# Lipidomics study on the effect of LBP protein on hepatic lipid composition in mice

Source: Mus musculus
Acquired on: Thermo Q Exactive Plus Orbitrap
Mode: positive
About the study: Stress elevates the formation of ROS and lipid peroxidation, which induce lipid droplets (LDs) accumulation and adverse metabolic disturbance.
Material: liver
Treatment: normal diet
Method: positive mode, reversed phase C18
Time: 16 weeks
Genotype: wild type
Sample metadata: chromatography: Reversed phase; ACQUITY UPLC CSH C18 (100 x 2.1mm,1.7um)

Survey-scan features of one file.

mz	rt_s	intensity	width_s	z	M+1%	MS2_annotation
636.560	697	4.7e6	7	1	43	DG 36:3, C39H70O5 [M+NH4]+
657.489	697	2.6e6	7	1	42
746.573	700	3.7e6	8	1	45
796.589	703	2.1e6	7	1	51	PE 40:4, C45H82NO8P [M+H]+
876.805	706	1.9e6	6	1	61	TG 52:2, C55H102O6 [M+NH4]+
874.790	706	1.6e6	6	1	68
1484.928	709	1.6e6	7	1	84
799.673	711	2.2e6	7	1	49	C46H92N2O6P+
773.657	715	1.8e6	8	1	47	C44H90N2O6P+
876.805	724	1.9e6	8	1	58	TG 52:2, C55H102O6 [M+NH4]+
874.790	724	1.5e6	8	1	56
480.516	725	4.3e6	6	1	35
758.226	731	1.1e7	6	1	74
876.805	741	1.7e6	6	1	56	TG 52:2, C55H102O6 [M+NH4]+
903.658	743	2.2e6	7	1	54
813.688	745	5.1e7	7	1	52	C47H94N2O6P+
835.670	745	2.0e7	8	1	51
851.643	745	1.7e6	8	1	56
667.531	747	1.9e6	7	1	47
816.651	747	1.8e6	11	1	46	PC 38:1, C46H90NO8P [M+H]+
787.672	749	4.9e7	7	1	52
809.654	749	2.1e7	7	1	48
617.515	749	3.2e6	7	1	40
877.642	749	2.0e6	7	1	55
825.628	749	1.5e6	5	1	47
643.530	753	5.3e6	7	1	43
638.575	753	1.9e6	7	1	43	DG 36:2, C39H72O5 [M+NH4]+
659.505	753	1.5e6	7	1	43
463.451	768	2.6e6	6	1	30
668.599	771	1.9e6	6	1	47	C42H79NNaO3+
806.652	772	2.1e6	7	1	52
801.689	782	6.7e6	7	1	52
823.671	782	1.8e6	7	1	48
832.245	788	6.8e6	6	1	81
771.615	792	1.6e6	14	1	52
508.548	797	1.1e7	6	1	39
647.462	804	8.7e6	7	1	47
815.704	814	2.4e7	7	1	52	C47H96N2O6P+
837.686	814	8.9e6	7	1	55
670.615	828	1.0e7	7	1	46
648.633	828	6.9e6	7	1	45	Cer 42:2;O2, C42H81NO3 [M+H]+
630.622	828	2.8e6	7	1	45	Cer 42:2;O2, C42H81NO3 [M+H-H2O]+
644.599	832	7.3e6	7	1	46
622.617	832	5.3e6	7	1	43	Cer 40:1;O2, C40H79NO3 [M+H]+
604.606	832	2.2e6	7	1	44	Cer 40:1;O2, C40H79NO3 [M+H-H2O]+
906.264	835	5.7e6	6	1	88
933.275	835	1.5e6	7	1	90
269.228	846	1.7e7	5	1	22
876.805	858	2.6e6	6	1	56	TG 52:2, C55H102O6 [M+NH4]+
874.790	858	2.0e6	6	1	64
658.615	862	2.1e6	7	1	47
536.579	864	7.6e6	7	1	40
980.283	876	5.1e6	7	1	96
672.630	890	7.3e6	7	1	48
650.648	890	4.9e6	7	1	48	Cer 42:1;O2, C42H83NO3 [M+H]+
632.637	890	2.0e6	7	1	48	Cer 42:1;O2, C42H83NO3 [M+H-H2O]+
1054.303	910	4.9e6	7	1	100
1467.012	926	5.3e6	5	1	92
599.506	926	4.5e6	7	1	43
1471.967	926	2.3e6	7	1	85
1128.322	935	4.6e6	5	1	108
533.529	935	2.9e6	5	1	35
1469.028	945	3.0e6	7	1	85
599.507	945	1.5e6	7	1	35
1203.341	955	4.6e6	5	1	103
1202.341	955	3.8e6	5	-	-
718.820	960	2.3e6	6	1	56
870.758	968	2.9e6	14	1	61
875.714	968	2.1e6	14	1	62
896.774	971	3.1e6	7	-	-
1276.359	971	2.7e6	6	1	119
901.729	971	2.3e6	7	-	-
920.774	974	6.5e6	7	1	70
925.730	974	4.9e6	6	1	64
946.790	974	2.6e6	6	1	79
951.746	974	1.9e6	6	1	74
896.774	984	8.3e6	5	1	61
901.729	984	5.2e6	5	1	67
922.790	984	4.2e6	5	1	71
927.745	984	2.6e6	5	1	67
1350.378	984	2.4e6	5	1	126
768.711	985	6.8e6	6	1	52
773.666	985	3.8e6	6	1	59
794.726	985	3.1e6	7	1	57
799.682	985	2.0e6	6	1	49
820.742	986	4.4e6	7	1	56	TG 48:2, C51H94O6 [M+NH4]+
825.698	986	2.5e6	7	1	57
846.758	988	1.9e7	7	1	59
851.713	988	1.1e7	6	1	58	C53H96O6 [M+Na]+
867.687	988	1.5e6	6	1	54
746.851	989	2.6e6	6	1	56
872.774	991	4.7e7	6	1	60
877.729	991	2.1e7	7	1	61
898.789	991	1.8e7	7	1	68	TG 54:5, C57H100O6 [M+NH4]+
903.744	991	7.8e6	7	1	64	C57H100O6 [M+Na]+
893.703	991	3.2e6	7	1	53
927.822	991	1.8e6	6	1	40
956.868	991	1.6e6	6	1	77
942.853	991	1.5e6	6	1	68
922.789	993	9.4e6	6	1	65
927.745	993	5.8e6	6	1	60
948.805	993	2.3e6	7	1	81
1425.396	995	2.3e6	4	1	115
860.774	999	1.9e6	6	1	53
898.789	1002	1.1e7	7	1	64
903.745	1002	6.5e6	6	1	63
924.805	1002	5.5e6	10	1	71	TG 56:6, C59H102O6 [M+NH4]+
929.761	1002	3.3e6	7	1	65
822.757	1006	1.8e8	6	1	60	TG 48:1, C51H96O6 [M+NH4]+
801.696	1006	5.1e7	5	1	56
827.712	1006	1.8e7	5	1	59
880.834	1006	1.3e7	6	1	59
1580.404	1006	1.1e7	4	1	113
1607.423	1006	6.8e6	4	1	62
817.671	1006	6.2e6	5	1	50
1575.448	1006	5.0e6	4	1	101
906.850	1006	3.3e6	6	1	65
892.835	1006	3.0e6	6	1	55	C56H110NO6+
838.791	1006	2.2e6	6	1	54	TG 49:0, C52H100O6 [M+NH4]+
843.687	1006	2.2e6	5	1	64
205.686	1006	1.9e6	5	-	-
796.742	1007	5.4e8	5	1	55	TG 46:0, C49H94O6 [M+NH4]+
523.474	1007	1.6e7	5	1	38	C33H63O4+
866.820	1007	1.1e7	6	1	60
551.505	1007	1.1e7	5	1	41
549.490	1007	3.9e6	5	-	-	C35H66O5 [M+H-H2O]+
1658.450	1007	3.4e6	7	1	122
1632.434	1007	2.8e6	5	1	114
874.789	1008	2.2e8	5	1	60
848.773	1008	1.7e8	5	1	62	TG 50:2, C53H98O6 [M+NH4]+
900.805	1008	5.5e7	5	1	71
879.744	1008	2.6e7	7	1	63	C55H100O6 [M+Na]+
958.883	1008	3.8e6	5	1	71
918.852	1008	3.4e6	7	1	49
932.867	1008	3.1e6	7	1	71
944.867	1008	3.0e6	5	1	61
895.718	1008	2.9e6	7	1	64
575.506	1008	2.9e6	5	-	-
218.694	1008	2.4e6	5	-	-
1684.465	1008	2.0e6	5	1	118
212.190	1008	1.9e6	5	-	-
576.509	1008	1.9e6	5	-	-
1710.482	1008	1.7e6	7	1	132
301.541	1008	1.6e6	8	-	-
853.729	1010	2.2e7	7	1	56
905.760	1010	7.5e6	8	1	69
928.834	1010	3.1e6	8	1	78
870.707	1010	1.6e6	8	1	37
926.820	1015	4.1e6	16	1	67	TG 56:5, C59H104O6 [M+NH4]+
931.776	1015	1.7e6	12	1	70
810.758	1016	2.5e7	5	1	58
815.714	1016	1.1e7	5	1	52
836.774	1016	6.9e6	5	1	56	TG 49:1, C52H98O6 [M+NH4]+
838.788	1016	4.0e6	5	1	48
862.790	1016	3.7e6	5	1	66	TG 51:2, C54H100O6 [M+NH4]+
841.729	1016	2.9e6	5	1	56
888.805	1016	2.3e6	7	1	61
867.745	1016	1.7e6	5	1	56
881.760	1022	9.3e6	6	1	61
858.760	1022	1.6e6	11	-	-
902.820	1023	5.7e7	6	1	62
855.743	1023	3.7e7	5	1	59
920.867	1023	2.2e7	6	1	70
934.882	1023	1.9e7	7	1	68
1683.544	1023	1.2e7	4	1	117
1662.480	1023	1.1e7	8	1	122
906.850	1023	5.1e6	8	1	70
1688.497	1023	4.1e6	8	1	120
946.883	1023	3.5e6	7	-	-
907.775	1023	3.2e6	5	1	64
960.898	1023	2.7e6	10	1	73
850.789	1024	1.4e9	4	1	61
876.804	1024	2.3e8	8	1	65	TG 52:2, C55H102O6 [M+NH4]+
894.851	1024	4.4e7	6	1	61
829.728	1024	4.2e7	17	-	-
908.867	1024	3.6e7	7	1	65
577.521	1024	3.4e7	4	1	40	C37H69O4+
1657.528	1024	2.9e7	6	1	118
212.694	1024	1.6e7	4	2	19
1636.465	1024	1.2e7	8	1	110
212.700	1024	9.4e6	4	-	-
212.944	1024	8.9e6	4	-	-
831.735	1024	7.7e6	17	1	21
212.951	1024	5.7e6	6	-	-
928.833	1024	3.8e6	10	1	64
219.198	1024	2.6e6	7	-	-
846.707	1024	2.5e6	16	-	-
603.537	1024	2.2e6	8	-	-
314.278	1024	1.7e6	8	-	-
219.449	1024	1.5e6	7	-	-
824.773	1025	3.7e9	6	1	57
551.505	1025	2.0e8	6	1	38
1631.511	1025	6.4e7	5	1	105
206.190	1025	3.9e7	6	2	16
206.196	1025	2.7e7	6	2	15
206.441	1025	2.2e7	6	-	-
206.447	1025	1.5e7	6	-	-
313.274	1025	4.1e6	8	-	-
301.548	1025	3.2e6	7	-	-
523.474	1025	3.0e6	6	-	-	C33H63O4+
